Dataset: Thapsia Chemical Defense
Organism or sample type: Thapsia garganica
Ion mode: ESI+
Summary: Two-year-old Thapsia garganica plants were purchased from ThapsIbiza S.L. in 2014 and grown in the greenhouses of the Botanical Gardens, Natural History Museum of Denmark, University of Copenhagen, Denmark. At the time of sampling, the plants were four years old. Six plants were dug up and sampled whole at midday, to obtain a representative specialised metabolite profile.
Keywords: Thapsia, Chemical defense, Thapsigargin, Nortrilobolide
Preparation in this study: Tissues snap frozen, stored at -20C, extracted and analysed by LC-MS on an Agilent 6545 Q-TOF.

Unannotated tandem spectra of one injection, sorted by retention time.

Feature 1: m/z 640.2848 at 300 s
387.1894:3 401.2043:4 434.2401:3 465.2301:6 466.2323:10 479.2445:12 480.2473:44 481.2536:4 492.2119:7 492.2474:6 493.2581:8 494.2628:35 503.2400:6 504.2491:5 520.2427:8 524.2362:23 537.2516:13 538.2526:51 539.2559:3 548.2375:25 549.2444:5 551.2651:6 552.2701:41 553.2775:100 554.2772:4 580.2631:24 608.2584:6 640.2859:7

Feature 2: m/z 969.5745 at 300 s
95.0474:12 109.0984:8 199.0569:7 227.0525:12 258.0677:11 319.2613:7 459.2058:9 491.1753:10 619.2462:7 627.2668:7 646.3590:12 659.3569:16 669.3489:9 713.3271:9 719.4741:7 759.4044:12 785.3919:9 791.5261:13 801.4631:7 843.4696:54 875.5046:9 883.5041:88 909.5187:8 923.5353:70 924.5339:10 951.5642:38 952.5661:10 969.5710:100

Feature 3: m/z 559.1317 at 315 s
67.0133:20 73.0460:26 73.9112:4 74.0446:8 75.0415:5 75.9543:4 87.0433:16 87.0565:4 102.9234:7 151.0395:9 161.1309:6 187.9778:3 209.0280:7 210.0299:11 211.0261:9 226.0612:22 268.9944:7 275.1382:4 282.0544:22 284.0447:3 286.0551:9 306.9762:15 335.3068:7 339.1525:11 359.1392:9 374.1982:3 461.2251:4 559.1282:100

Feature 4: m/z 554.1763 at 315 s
73.0459:8 207.0311:4 223.0632:41 223.1366:1 224.0656:2 266.9981:14 281.0505:16 282.0515:1 297.0824:6 341.0183:3 355.0697:100 356.0707:5 371.1009:39 371.1956:1 372.1018:2 429.0898:3 445.1203:2

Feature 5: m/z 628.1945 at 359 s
45.0153:1 73.0467:100 73.0882:4 74.0458:2 147.0646:6 149.0446:6 207.0329:35 207.1062:1 223.0642:28 224.0639:1 250.9688:1 265.0208:3 267.0002:71 267.0814:2 267.9998:3 268.9814:1 281.0521:51 281.1340:1 282.0526:2 324.9874:3 339.0381:2 341.0197:26 342.0152:2 355.0714:29 356.0722:3

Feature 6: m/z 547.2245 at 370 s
149.0438:17 177.0788:3 187.1109:4 223.0632:96 223.1221:4 224.0613:8 233.1389:43 253.0177:5 266.9986:11 267.0329:7 281.0502:12 297.0797:9 297.7327:4 307.1586:100 308.1584:9 309.0844:9 355.0721:25 356.0752:11 365.1409:14 371.1004:93 381.1764:60 381.2321:4 382.1805:8 439.1602:7 455.1904:11 471.1325:5 513.1732:5 529.2098:3

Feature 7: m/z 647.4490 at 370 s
71.0843:2 280.1375:6 313.2748:7 335.1847:23 335.2544:4 335.2923:1 335.4147:2 336.8912:2 391.2087:7 416.8125:1 484.2432:1 537.2402:3 587.2563:2 587.2900:1 644.3381:2 647.4510:100

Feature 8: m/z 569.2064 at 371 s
46.0653:48 87.0417:7 125.0389:35 125.0990:1 195.0124:17 209.0309:12 230.9430:3 259.1678:11 259.1883:5 270.9898:10 271.0266:1 307.1554:12 438.1891:7 521.2511:1 569.2100:100

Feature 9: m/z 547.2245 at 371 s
175.1437:4 207.0330:8 223.0627:57 223.1100:6 225.8645:2 231.2935:1 233.1380:29 253.0192:5 281.0513:2 297.0784:11 305.8534:3 307.1583:100 307.2280:2 307.3791:6 309.0804:9 323.0972:14 355.0681:26 355.8782:3 365.1454:12 371.1006:56 371.2017:2 371.8958:2 379.1374:6 381.1743:48 382.2853:4 455.1902:2 513.1901:8 529.2096:5

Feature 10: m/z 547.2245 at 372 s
73.0468:38 74.0456:13 113.1174:4 115.0923:6 177.0761:21 193.0173:36 207.0329:45 223.0630:50 224.0617:10 233.1368:5 235.0645:9 253.0191:32 266.9980:27 267.0349:26 281.0516:26 307.1020:8 307.1586:100 308.1598:7 309.0782:5 327.0378:35 355.0699:56 356.0700:6 357.4005:7 365.1474:12 369.0516:9 381.1785:15 515.3665:4 544.3668:8

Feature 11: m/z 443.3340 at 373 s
160.2093:2 185.0003:7 261.1299:26 261.1827:2 262.1309:8 376.2022:11 376.2411:2 441.1871:3 443.3364:100

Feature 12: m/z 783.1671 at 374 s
357.0714:1 429.1288:1 783.1685:100

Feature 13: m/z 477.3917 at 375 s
126.8648:18 199.1069:100 199.1671:16 291.0977:26 303.2268:45

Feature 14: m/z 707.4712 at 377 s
267.2065:1 270.1578:1 383.2320:1 439.2590:1 529.2235:1 574.4874:1 596.1220:1 606.2429:1 620.3430:3 634.4111:1 675.2421:4 689.2515:1 703.3888:1 707.4749:100

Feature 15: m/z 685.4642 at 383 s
58.0371:2 69.0445:2 83.0852:1 109.1005:1 119.0854:2 221.1914:1 277.1788:2 301.1160:1 331.1855:1 331.2512:1 337.2764:2 341.8669:1 349.1990:44 349.2697:1 349.8952:1 350.2001:2 369.1537:1 405.0142:2 405.2242:17 405.3020:1 405.6707:1 406.2289:2 453.7482:1 491.3672:1 580.2668:1 681.6965:1 681.8558:1 685.4648:100

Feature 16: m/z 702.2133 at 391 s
73.0460:100 73.0881:3 147.0653:21 149.0451:4 191.0043:2 207.0319:28 221.0834:3 223.0631:21 224.0635:2 250.9682:2 266.9994:62 267.0825:2 267.9973:2 271.8589:1 281.0521:69 281.1283:1 282.0546:3 283.0668:2 324.9874:5 325.9825:2 341.0179:64 341.1120:1 341.2607:2 355.0702:58 355.1640:1 400.9872:2 429.0883:3 642.2654:1

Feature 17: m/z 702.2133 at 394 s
45.0324:13 71.9200:6 73.0460:100 73.0808:4 81.0683:9 147.0659:33 149.0452:11 207.0312:31 223.0641:15 223.2084:4 265.0229:5 267.0007:78 267.0652:3 281.0507:68 282.0474:7 297.0823:5 324.9843:15 325.0201:3 341.0194:69 341.0878:3 341.3943:4 342.0172:11 342.2567:3 355.0691:99 355.1402:3 356.0656:22 372.1019:6 400.9818:21

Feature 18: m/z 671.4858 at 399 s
83.0836:14 95.0090:59 109.0242:42 159.0751:72 209.1145:68 225.0763:33 247.1300:33 267.3304:16 321.1571:17 335.2190:84 341.0184:74 362.1653:26 375.2151:37 376.2132:28 379.2445:19 391.2466:34 431.2786:63 431.3149:20 432.2845:22 471.3010:46 531.3673:21 543.3646:21 555.4052:28 583.3975:100 583.8394:25 584.1918:31 584.3995:45 653.4691:33

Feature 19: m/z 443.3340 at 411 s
92.1244:7 443.3343:100

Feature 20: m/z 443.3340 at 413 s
63.9290:2 159.0001:10 261.1407:7 318.9388:3 443.3387:100

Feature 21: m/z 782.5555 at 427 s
60.0442:47 60.0843:5 101.0723:29 101.1080:3 102.0907:100 102.1191:6 102.1372:3 355.8835:4 403.1202:1 415.9889:5 505.1502:2 682.4837:8 778.5168:2 778.7431:2 782.5595:48

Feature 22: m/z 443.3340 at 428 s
48.5552:19 106.3629:35 239.6346:54 351.6218:12 387.9763:100 443.3368:70

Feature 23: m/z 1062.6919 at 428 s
307.2226:12 382.4408:24 577.2038:14 618.3677:17 634.3265:14 644.2809:12 693.4097:8 751.4706:9 768.4739:9 780.5143:12 794.4883:15 811.5085:12 826.5206:13 828.5375:9 838.5157:22 853.5386:9 880.5638:11 884.5302:16 895.5857:13 906.5764:19 924.5952:13 935.6260:13 976.6144:30 1044.1731:10 1044.6813:38 1047.0044:8 1055.4305:13 1062.6952:100

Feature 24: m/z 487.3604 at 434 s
110.0078:3 129.1040:8 305.1491:15 305.2027:1 378.4554:1 487.3619:100

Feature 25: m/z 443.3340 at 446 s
261.1286:10 436.4396:6 443.3366:100

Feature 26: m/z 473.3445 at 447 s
473.3420:100 473.3798:9 473.4361:2 473.4775:2

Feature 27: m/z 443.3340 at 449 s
261.1349:21 443.3321:100

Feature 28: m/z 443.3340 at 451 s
141.8836:5 443.3336:100

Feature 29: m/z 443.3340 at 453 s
163.9533:9 198.2513:36 261.1256:100 261.2132:6 261.2585:58 336.3884:77 441.1038:40

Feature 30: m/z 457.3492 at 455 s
453.4586:3 457.3531:100

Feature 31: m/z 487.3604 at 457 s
69.0458:13 69.0714:1 69.0995:1 89.0601:14 89.0970:1 136.0827:6 347.1646:5 354.6750:7 391.8224:1 484.5472:3 487.3631:100

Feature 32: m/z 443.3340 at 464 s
240.0037:7 261.1299:13 443.3371:100

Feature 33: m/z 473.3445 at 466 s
56.0381:4 118.0635:1 186.2187:12 217.2033:3 217.2247:1 296.6882:18 296.7501:9 296.7784:5 296.8120:3 296.8441:2 296.9644:1 297.0597:1 305.1553:16 473.3477:100

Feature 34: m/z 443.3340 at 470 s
86.8805:3 128.9350:4 160.8834:9 223.1641:4 392.8663:2 443.3367:100

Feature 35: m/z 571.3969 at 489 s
45.0273:100 45.0618:5 173.0866:24 173.1038:10 291.1516:53 571.3956:47

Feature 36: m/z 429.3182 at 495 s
428.1979:14 429.2871:29 429.3161:100

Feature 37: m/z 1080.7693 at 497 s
60.0433:36 60.0704:2 101.0733:15 101.1261:2 102.0909:100 102.1412:2 853.4794:2 1080.7732:67

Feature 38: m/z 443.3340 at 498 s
118.8710:13 208.9124:4 261.1300:16 443.3376:100

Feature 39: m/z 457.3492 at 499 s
137.9269:13 259.1140:100 259.1807:7 261.1277:71 261.1752:5 411.2715:43 411.3097:8 413.0463:15 457.3541:68

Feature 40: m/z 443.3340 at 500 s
261.3698:100

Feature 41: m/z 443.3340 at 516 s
261.1296:11 261.4493:4 443.3365:100

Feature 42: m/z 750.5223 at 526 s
60.0438:11 88.0755:100 88.1108:4 750.5233:36

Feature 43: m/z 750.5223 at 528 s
60.0427:9 88.0755:100 88.1225:3 748.7247:2 750.5186:27

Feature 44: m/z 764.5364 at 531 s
43.0168:2 60.0440:25 60.0838:1 101.0704:1 102.0911:100 102.1310:6 103.0942:2 663.4448:1 705.4990:3 764.5385:26

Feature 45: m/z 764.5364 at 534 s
60.0435:58 60.0823:2 61.0336:2 101.1191:1 102.0908:100 102.1295:4 103.0930:4 306.8347:1 333.1315:1 477.3725:6 760.0573:2 760.5337:1 764.5342:3

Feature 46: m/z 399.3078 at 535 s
75.0242:85 75.0716:4 88.0405:7 295.1864:93 295.2690:3 295.3262:2 389.2806:13 399.3055:100

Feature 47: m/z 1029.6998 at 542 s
97.0264:2 101.0701:3 135.1151:4 249.0338:1 307.2301:1 567.4341:1 751.4783:13 751.8867:1 779.5042:2 780.4557:1 996.6260:1 1023.1259:1 1024.0414:1 1024.1073:1 1026.3115:1 1029.7032:100

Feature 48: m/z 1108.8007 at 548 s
60.0442:42 60.0846:1 101.0693:4 102.0913:83 102.1202:3 102.1397:1 102.8582:2 347.9279:2 516.8040:1 700.2977:4 701.9637:2 1102.7958:2 1108.7982:100

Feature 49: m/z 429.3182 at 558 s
119.0824:43 119.1307:2 139.0735:29 429.3214:100

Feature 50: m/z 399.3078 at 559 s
90.6642:45 109.4295:25 353.2299:100 353.2699:11

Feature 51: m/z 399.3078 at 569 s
165.0877:23 354.3677:30 399.3065:100

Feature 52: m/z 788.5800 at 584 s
60.0438:35 60.0822:1 88.0746:2 102.0908:100 103.0935:1 575.5024:2 589.4849:1 701.4749:2 788.5801:17

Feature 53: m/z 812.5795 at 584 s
60.0437:48 60.0735:2 88.0743:3 102.0910:100 102.1399:4 103.0939:2 599.5060:1 613.4848:2 725.4697:4 794.5372:1 812.5782:22
